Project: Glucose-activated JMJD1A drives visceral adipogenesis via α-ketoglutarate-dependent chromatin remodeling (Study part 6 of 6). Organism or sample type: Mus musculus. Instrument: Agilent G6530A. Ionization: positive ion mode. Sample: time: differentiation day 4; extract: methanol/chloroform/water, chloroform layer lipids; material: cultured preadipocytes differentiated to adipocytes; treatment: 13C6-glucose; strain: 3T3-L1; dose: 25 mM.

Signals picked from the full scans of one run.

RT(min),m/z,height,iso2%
4.13,219.179,3.6e2,-
4.14,119.087,7.9e2,-
4.14,209.082,2.7e2,-
4.15,296.246,5.0e2,-
4.18,172.147,7.8e2,-
4.18,133.086,2.8e2,-
4.20,104.070,3.4e2,-
4.21,130.160,1.0e3,-
4.21,111.117,3.4e2,-
4.21,123.051,3.2e2,-
4.22,155.105,2.8e2,-
4.23,163.076,3.6e2,-
4.23,436.339,3.4e2,-
4.23,205.070,3.1e2,-
4.24,107.069,3.6e2,-
4.25,279.159,1.2e3,-
4.25,127.082,4.8e2,-
4.25,107.073,3.0e2,-
4.25,223.061,2.9e2,-
4.25,168.120,2.7e2,-
4.30,392.287,3.7e2,-
4.31,284.293,3.0e2,-
4.32,219.175,3.0e2,-
4.32,125.068,2.8e2,-
4.33,207.161,4.2e2,-
4.33,185.116,2.9e2,-
4.33,255.226,2.8e2,-
4.34,237.182,5.1e2,-
4.34,163.132,3.1e2,-
4.36,147.068,3.0e2,-
4.39,141.114,2.7e2,-
4.39,125.071,2.7e2,-
4.40,284.296,3.8e2,-
4.41,109.100,3.9e2,-
4.41,219.180,3.9e2,-
4.41,149.064,3.2e2,-
4.42,401.290,2.7e2,-
4.43,311.167,3.9e2,-
4.44,187.130,5.8e2,-
4.44,365.360,3.9e2,-
4.45,386.274,8.2e2,-
4.45,129.053,2.9e2,-
4.46,102.128,3.5e2,-
4.47,183.086,3.9e2,-
4.49,112.075,5.2e2,-
4.49,207.158,3.6e2,-
4.50,610.274,2.8e2,-
4.51,252.188,7.8e2,-
4.51,134.080,3.5e2,-
4.51,149.060,3.3e2,-
4.52,225.132,6.6e2,-
4.52,280.161,3.8e2,-
4.52,239.148,3.3e2,-
4.52,227.200,2.8e2,-
4.53,133.087,2.8e2,-
4.54,127.084,5.4e2,-
4.54,183.089,4.0e2,-
4.55,116.106,2.7e2,-
4.56,219.191,3.8e2,-
4.56,107.076,2.9e2,-
4.57,135.108,5.8e2,-
4.57,109.100,3.6e2,-
4.57,122.098,3.4e2,-
4.57,125.069,2.9e2,-
4.59,191.178,1.0e3,-
4.59,332.278,5.7e2,-
4.59,269.215,5.2e2,-
4.59,288.248,3.1e2,-
4.60,667.322,5.5e2,-
4.61,253.183,3.2e2,-
4.62,297.243,5.4e2,-
4.62,392.283,3.5e2,-
4.63,155.109,3.0e2,-
4.64,135.115,4.1e2,-
4.65,112.078,5.2e2,-
4.66,101.105,5.4e2,-
4.66,924.008,4.0e2,-
4.66,133.087,2.8e2,-
4.66,101.062,2.8e2,-
4.67,237.179,3.7e2,-
4.67,288.249,3.3e2,-
4.68,249.204,2.8e2,-
4.70,116.106,3.4e2,-
4.71,396.352,4.0e2,-
4.72,253.214,5.6e2,-
4.72,168.122,3.2e2,-
4.72,163.134,3.0e2,-
4.74,183.090,3.3e2,-
4.74,185.116,2.8e2,-
4.75,107.073,3.4e2,-
4.76,164.079,5.7e2,-
4.76,253.211,4.0e2,-
4.78,294.208,2.8e2,-
4.80,366.371,5.3e2,-
4.80,207.165,4.9e2,-
4.81,117.096,2.8e2,-
4.82,172.146,6.9e2,-
4.82,187.129,4.3e2,-
4.82,168.037,3.9e2,-
4.83,107.071,3.0e2,-
4.84,400.287,9.4e2,-
4.84,199.170,4.0e2,-
4.84,387.273,3.2e2,-
4.84,144.101,3.0e2,-
4.84,163.131,2.7e2,-
4.85,111.092,6.8e2,-
4.85,436.341,4.3e2,-
4.85,327.074,3.4e2,-
4.86,223.064,5.9e2,-
4.87,312.327,4.6e2,-
4.87,253.215,3.8e2,-
4.88,183.090,4.1e2,-
4.88,129.055,3.4e2,-
4.88,125.069,2.9e2,-
4.88,255.226,2.8e2,-
4.89,133.087,3.2e2,-
4.91,237.182,3.6e2,-
4.92,147.078,1.1e3,-
4.93,205.066,4.4e2,-
4.94,288.250,3.7e2,-
4.94,202.147,3.0e2,-
4.94,168.124,2.9e2,-
4.94,114.092,2.7e2,-
4.95,244.263,6.0e2,-
4.95,374.196,3.5e2,-
4.96,372.255,5.1e2,-
4.97,149.061,3.2e2,-
4.97,365.135,3.1e2,-
4.97,114.109,2.7e2,-
4.98,388.210,1.2e3,-
4.98,854.058,3.5e2,-
4.98,221.113,3.4e2,-
4.98,219.180,3.2e2,-
5.01,172.150,5.9e2,-
5.02,609.280,4.0e2,-
5.02,344.227,3.5e2,-
5.03,161.097,5.5e2,-
5.03,277.177,3.6e2,-
5.04,111.089,5.5e2,-
5.04,365.356,4.1e2,-
5.04,344.223,3.5e2,-
5.04,387.273,3.2e2,-
5.05,235.167,3.7e2,-
5.05,316.225,3.7e2,-
5.05,163.131,3.1e2,-
5.05,249.200,2.7e2,-
5.06,401.290,3.4e2,-
5.07,327.074,2.7e2,-
5.08,127.083,4.3e2,-
5.09,127.081,3.7e2,-
5.09,436.342,3.6e2,-
5.09,311.310,3.0e2,-
5.10,209.082,2.9e2,-
5.12,616.175,5.0e2,-
5.12,237.183,4.1e2,-
5.12,241.213,3.4e2,-
5.14,187.132,5.7e2,-
5.15,424.364,3.0e2,-
5.16,130.086,7.9e2,-
5.17,365.360,3.9e2,-
5.19,187.128,5.3e2,-
5.20,123.052,3.4e2,-
5.23,269.244,6.5e2,-
5.23,130.050,3.4e2,-
5.23,147.067,3.0e2,-
5.24,304.294,3.3e2,-
5.24,440.353,3.2e2,-
5.24,116.106,2.8e2,-
5.25,252.190,7.2e2,-
5.26,200.199,6.3e2,-
5.26,225.133,6.1e2,-
5.27,366.373,4.9e2,-
5.28,308.280,6.6e2,-
5.28,127.087,4.0e2,-
5.28,352.304,3.3e2,-
5.28,253.183,3.0e2,-
5.28,239.149,3.0e2,-
5.29,107.070,6.4e2,-
5.29,284.295,3.3e2,-
5.29,468.305,2.9e2,-
5.30,291.252,8.5e2,-
5.30,105.068,3.0e2,-
5.31,172.147,8.2e2,-
5.31,252.186,7.7e2,-
5.33,264.250,5.2e2,-
5.33,207.163,3.0e2,-
5.33,253.212,2.9e2,-
5.34,235.167,3.1e2,-
5.35,259.190,8.5e2,-
5.35,100.114,4.7e2,-
5.35,111.046,3.2e2,-
5.36,267.171,9.1e2,-
5.36,269.214,5.0e2,-
5.36,129.054,4.0e2,-
5.36,133.086,3.6e2,-
5.37,237.182,3.9e2,-
5.38,366.369,4.1e2,-
5.38,185.116,3.8e2,-
5.38,396.346,3.4e2,-
5.38,324.222,3.2e2,-
